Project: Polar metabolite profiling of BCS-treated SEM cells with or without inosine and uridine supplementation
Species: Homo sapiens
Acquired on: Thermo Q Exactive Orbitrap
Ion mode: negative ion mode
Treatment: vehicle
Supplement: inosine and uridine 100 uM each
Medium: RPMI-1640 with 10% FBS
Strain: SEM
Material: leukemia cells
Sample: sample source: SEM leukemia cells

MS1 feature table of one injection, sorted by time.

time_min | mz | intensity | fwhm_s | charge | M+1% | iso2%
10.64 | 168.985 | 5.4e5 | 128 | - | - | -
10.64 | 72.993 | 2.7e5 | 24 | - | - | -
10.64 | 263.021 | 2.5e5 | 14 | - | - | -
10.64 | 149.010 | 2.1e5 | 13 | - | - | -
10.64 | 402.011 | 1.7e5 | 19 | - | - | -
10.64 | 261.948 | 1.6e5 | 21 | - | - | -
10.64 | 319.012 | 1.6e5 | 15 | - | - | -
10.64 | 184.987 | 1.2e5 | 14 | - | - | -
10.64 | 243.088 | 8.7e4 | 14 | - | - | -
10.64 | 259.977 | 8.3e4 | 30 | - | - | -
10.64 | 212.998 | 8.0e4 | 77 | - | - | -
10.64 | 393.068 | 5.7e4 | 11 | - | - | -
10.64 | 206.989 | 5.7e4 | 20 | - | - | -
10.64 | 139.016 | 5.1e4 | 57 | - | - | -
10.64 | 302.052 | 4.9e4 | 12 | - | - | -
10.64 | 127.078 | 3.5e4 | 12 | - | - | -
10.66 | 112.989 | 5.4e5 | 12 | - | - | -
10.66 | 134.990 | 3.3e5 | 8 | - | - | -
10.66 | 135.075 | 2.5e5 | 11 | - | - | -
10.66 | 78.959 | 1.4e5 | 7 | - | - | -
10.66 | 154.982 | 1.1e5 | 9 | - | - | -
10.66 | 108.005 | 8.1e4 | 29 | - | - | -
10.66 | 168.031 | 7.2e4 | 43 | - | - | -
10.66 | 353.043 | 6.7e4 | 18 | - | - | -
10.66 | 246.991 | 6.5e4 | 8 | - | - | -
10.66 | 135.057 | 5.3e4 | 8 | - | - | -
10.68 | 541.085 | 1.4e5 | 28 | - | - | -
10.68 | 368.977 | 1.2e5 | 11 | - | - | -
10.68 | 238.008 | 8.6e4 | 44 | - | - | -
10.68 | 219.176 | 7.9e4 | 56 | - | - | -
10.68 | 533.086 | 7.5e4 | 7 | - | - | -
10.68 | 213.041 | 7.1e4 | 19 | - | - | -
10.68 | 244.059 | 6.8e4 | 32 | - | - | -
10.68 | 87.020 | 6.8e4 | 11 | - | - | -
10.68 | 321.001 | 5.9e4 | 16 | - | - | -
10.68 | 171.989 | 5.6e4 | 24 | - | - | -
10.68 | 624.971 | 5.3e4 | 14 | - | - | -
10.70 | 390.036 | 4.2e5 | 21 | - | - | -
10.70 | 667.024 | 2.2e5 | 24 | - | - | -
10.70 | 295.031 | 1.7e5 | 6 | - | - | -
